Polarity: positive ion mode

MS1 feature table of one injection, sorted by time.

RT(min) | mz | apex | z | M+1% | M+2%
16.92 | 634.869 | 4.2e1 | - | - | -
16.92 | 146.980 | 3.3e1 | - | - | -
16.92 | 551.175 | 2.3e1 | - | - | -
16.92 | 489.406 | 1.1e1 | - | - | -
16.93 | 690.675 | 5.5e1 | - | - | -
16.93 | 584.592 | 4.5e1 | - | - | -
16.93 | 394.295 | 4.3e1 | - | - | -
16.93 | 613.537 | 3.1e1 | - | - | -
16.93 | 654.586 | 2.8e1 | - | - | -
16.93 | 457.341 | 1.3e1 | - | - | -
16.94 | 607.584 | 6.7e1 | - | - | -
16.94 | 540.544 | 6.6e1 | - | - | -
16.94 | 575.514 | 4.2e1 | - | - | -
16.94 | 712.671 | 3.0e1 | - | - | -
16.94 | 492.459 | 2.2e1 | - | - | -
16.95 | 593.568 | 6.0e1 | - | - | -
16.95 | 647.620 | 5.0e1 | - | - | -
16.95 | 655.590 | 2.8e1 | - | - | -
16.95 | 701.663 | 2.6e1 | - | - | -
16.95 | 509.480 | 2.1e1 | - | - | -
16.96 | 744.711 | 4.1e1 | - | - | -
16.96 | 711.660 | 1.9e1 | - | - | -
16.96 | 574.523 | 5.5e1 | - | - | -
16.96 | 670.615 | 4.0e1 | - | - | -
16.96 | 643.585 | 3.5e1 | - | - | -
16.96 | 689.654 | 3.3e1 | - | - | -
16.96 | 527.518 | 2.9e1 | - | - | -
16.96 | 571.568 | 2.2e1 | - | - | -
16.96 | 707.693 | 1.8e1 | - | - | -
16.96 | 102.126 | 1.2e1 | - | - | -
16.97 | 591.557 | 5.9e1 | - | - | -
16.97 | 567.559 | 4.4e1 | - | - | -
16.97 | 645.593 | 4.1e1 | - | - | -
16.97 | 539.535 | 3.6e1 | - | - | -
16.97 | 558.495 | 3.4e1 | - | - | -
16.97 | 136.021 | 1.3e1 | - | - | -
16.98 | 572.522 | 4.1e1 | - | - | -
16.98 | 732.731 | 3.2e1 | - | - | -
16.98 | 679.680 | 2.9e1 | - | - | -
16.98 | 605.891 | 2.2e1 | - | - | -
16.99 | 532.479 | 4.2e1 | - | - | -
16.99 | 414.262 | 3.7e1 | - | - | -
16.99 | 487.371 | 3.3e1 | - | - | -
16.99 | 680.684 | 3.3e1 | - | - | -
16.99 | 482.458 | 2.1e1 | - | - | -
16.99 | 466.433 | 2.1e1 | - | - | -
16.99 | 511.502 | 2.1e1 | - | - | -
16.99 | 708.729 | 2.1e1 | - | - | -
17.00 | 664.667 | 6.2e1 | - | - | -
17.00 | 362.921 | 5.2e1 | - | - | -
17.01 | 587.519 | 4.0e1 | - | - | -
17.01 | 685.437 | 3.7e1 | - | - | -
17.01 | 556.488 | 2.6e1 | - | - | -
17.01 | 719.699 | 1.6e1 | - | - | -
17.01 | 678.680 | 5.4e1 | - | - | -
17.01 | 703.687 | 3.4e1 | - | - | -
17.01 | 555.568 | 2.8e1 | - | - | -
17.01 | 504.445 | 2.6e1 | - | - | -
17.01 | 401.930 | 2.3e1 | - | - | -
17.01 | 530.830 | 2.2e1 | - | - | -
17.02 | 360.322 | 6.1e1 | - | - | -
17.02 | 322.309 | 3.6e1 | - | - | -
17.02 | 732.713 | 3.4e1 | - | - | -
17.02 | 186.145 | 2.4e1 | - | - | -
17.03 | 728.705 | 2.6e1 | - | - | -
17.03 | 686.439 | 1.8e1 | - | - | -
17.04 | 146.978 | 3.9e1 | - | - | -
17.04 | 544.468 | 2.9e1 | - | - | -
17.04 | 571.592 | 2.2e1 | - | - | -
17.04 | 906.809 | 2.0e1 | - | - | -
17.04 | 708.512 | 1.8e1 | - | - | -
17.04 | 197.977 | 1.3e1 | - | - | -
17.05 | 512.515 | 5.6e1 | 1 | 47 | -
17.05 | 589.536 | 5.4e1 | - | - | -
17.05 | 566.880 | 4.9e1 | - | - | -
17.05 | 487.360 | 3.7e1 | - | - | -
17.05 | 696.643 | 3.6e1 | - | - | -
17.05 | 170.096 | 1.5e1 | - | - | -
17.05 | 449.357 | 1.3e1 | - | - | -
17.06 | 614.548 | 6.7e1 | - | - | -
17.06 | 619.596 | 6.6e1 | - | - | -
17.06 | 702.679 | 6.0e1 | - | - | -
17.06 | 519.472 | 1.6e1 | - | - | -
17.07 | 591.546 | 6.2e1 | - | - | -
17.07 | 642.585 | 6.0e1 | - | - | -
17.07 | 572.510 | 5.0e1 | - | - | -
17.07 | 728.687 | 4.1e1 | - | - | -
17.07 | 671.618 | 3.2e1 | - | - | -
17.07 | 136.019 | 1.6e1 | - | - | -
17.07 | 600.546 | 6.3e1 | - | - | -
17.07 | 686.655 | 5.8e1 | - | - | -
17.07 | 534.498 | 5.7e1 | - | - | -
17.07 | 629.562 | 5.3e1 | - | - | -
17.07 | 716.686 | 4.6e1 | - | - | -
17.07 | 575.406 | 4.1e1 | - | - | -
17.07 | 726.666 | 2.9e1 | - | - | -
17.07 | 507.453 | 2.5e1 | - | - | -
17.08 | 623.622 | 6.6e1 | - | - | -
17.08 | 704.693 | 6.0e1 | - | - | -
17.08 | 677.652 | 5.3e1 | - | - | -
